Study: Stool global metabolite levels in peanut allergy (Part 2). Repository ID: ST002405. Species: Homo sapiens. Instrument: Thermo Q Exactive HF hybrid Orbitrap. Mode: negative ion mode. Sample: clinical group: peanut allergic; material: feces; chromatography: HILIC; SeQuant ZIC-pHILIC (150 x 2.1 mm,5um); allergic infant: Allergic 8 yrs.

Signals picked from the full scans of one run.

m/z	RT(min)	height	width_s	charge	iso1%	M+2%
117.0547	11.76	6.6e4	13	-	-	-
275.0886	11.76	6.2e4	7	-	-	-
245.0777	11.76	6.1e4	13	-	-	-
89.0085	11.76	5.9e4	14	-	-	-
135.0443	11.76	5.8e4	17	-	-	-
188.9621	11.76	5.4e4	9	-	-	-
129.0184	11.76	5.0e4	9	-	-	-
304.1036	11.76	4.7e4	21	-	-	-
89.0389	11.76	4.0e4	14	-	-	-
166.0139	11.79	2.7e5	28	-	-	-
114.0551	11.79	2.3e5	12	-	-	-
131.0066	11.79	1.9e5	22	-	-	-
250.0580	11.79	1.9e5	10	-	-	-
220.1783	11.79	1.5e5	66	-	-	-
182.0453	11.79	1.5e5	13	-	-	-
228.0509	11.79	1.3e5	13	-	-	-
246.0616	11.79	1.2e5	20	-	-	-
145.9812	11.79	1.1e5	13	-	-	-
171.1385	11.79	9.4e4	12	-	-	-
76.9689	11.79	7.9e4	23	-	-	-
146.0165	11.79	7.5e4	9	-	-	-
269.0667	11.79	6.1e4	8	-	-	-
193.0170	11.79	6.1e4	13	-	-	-
316.1404	11.79	5.9e4	13	-	-	-
261.0614	11.79	5.4e4	8	-	-	-
233.1543	11.79	5.4e4	47	-	-	-
262.0930	11.79	5.0e4	9	-	-	-
488.1625	11.79	4.6e4	15	-	-	-
77.7476	11.79	4.0e4	15	-	-	-
176.0559	11.81	1.3e5	19	-	-	-
185.9939	11.81	1.2e5	15	-	-	-
186.0253	11.81	1.0e5	22	-	-	-
231.0617	11.81	8.5e4	6	-	-	-
213.0400	11.81	7.2e4	13	-	-	-
262.1041	11.81	6.6e4	9	-	-	-
92.0206	11.81	6.6e4	6	-	-	-
98.0238	11.81	6.4e4	12	-	-	-
103.9980	11.81	6.4e4	23	-	-	-
274.0566	11.81	6.1e4	8	-	-	-
146.4317	11.81	5.8e4	9	-	-	-
171.0292	11.81	5.7e4	12	-	-	-
145.6599	11.81	5.3e4	9	-	-	-
146.0210	11.81	3.8e4	15	-	-	-
178.0435	11.83	1.1e5	17	-	-	-
164.0711	11.83	1.1e5	135	-	-	-
130.0502	11.83	1.0e5	10	-	-	-
133.0381	11.83	6.8e4	17	-	-	-
221.0662	11.83	6.0e4	9	-	-	-
171.0405	11.83	4.8e4	10	-	-	-
259.0460	11.83	3.8e4	22	-	-	-
114.0551	11.86	1.8e5	20	-	-	-
115.0755	11.86	1.0e5	7	-	-	-
174.0813	11.86	9.1e4	12	-	-	-
117.0549	11.86	8.5e4	18	-	-	-
91.0391	11.86	7.1e4	12	-	-	-
113.0235	11.86	7.0e4	13	-	-	-
89.0383	11.86	6.8e4	44	-	-	-
115.0389	11.86	6.8e4	27	-	-	-
98.9658	11.86	4.5e4	12	-	-	-
174.9854	11.86	4.3e4	11	-	-	-
181.0136	11.89	2.6e5	22	-	-	-
159.0292	11.89	1.9e5	13	-	-	-
103.0389	11.89	1.2e5	14	-	-	-
95.9792	11.89	1.0e5	30	-	-	-
210.0402	11.89	8.2e4	11	-	-	-
111.0189	11.89	7.8e4	19	-	-	-
151.0391	11.89	6.0e4	13	-	-	-
122.0238	11.89	5.1e4	12	-	-	-
265.0564	11.89	4.6e4	17	-	-	-
143.0341	11.89	4.3e4	19	-	-	-
99.0441	11.89	3.9e4	10	-	-	-
146.9978	11.91	2.4e5	5	-	-	-
93.0335	11.91	1.8e5	23	-	-	-
142.0502	11.91	1.7e5	14	-	-	-
96.9687	11.91	1.1e5	11	-	-	-
131.0078	11.91	1.1e5	6	-	-	-
267.0721	11.91	1.1e5	22	-	-	-
133.0385	11.91	6.9e4	9	-	-	-
116.0929	11.91	5.7e4	16	-	-	-
129.0183	11.91	5.1e4	6	-	-	-
208.0199	11.91	4.8e4	10	-	-	-
320.1347	11.91	4.5e4	9	-	-	-
137.0237	11.91	3.9e4	7	-	-	-
166.0537	11.93	1.2e5	18	-	-	-
160.0608	11.96	1.9e5	11	-	-	-
271.0459	11.96	1.1e5	18	-	-	-
101.0234	11.96	8.9e4	25	-	-	-
159.0656	11.96	6.6e4	24	-	-	-
143.0707	11.98	2.7e5	71	-	-	-
301.0654	11.98	1.3e5	13	-	-	-
251.0034	11.98	1.2e5	20	-	-	-
132.0575	11.98	9.9e4	15	-	-	-
131.0620	11.98	8.9e4	5	-	-	-
147.4531	11.98	8.6e4	8	-	-	-
290.0882	11.98	8.2e4	21	-	-	-
129.0184	11.98	8.1e4	9	-	-	-
218.0124	11.98	7.9e4	19	-	-	-
89.0081	11.98	6.9e4	46	-	-	-
74.9926	11.98	6.7e4	37	-	-	-
96.9765	11.98	6.1e4	10	-	-	-
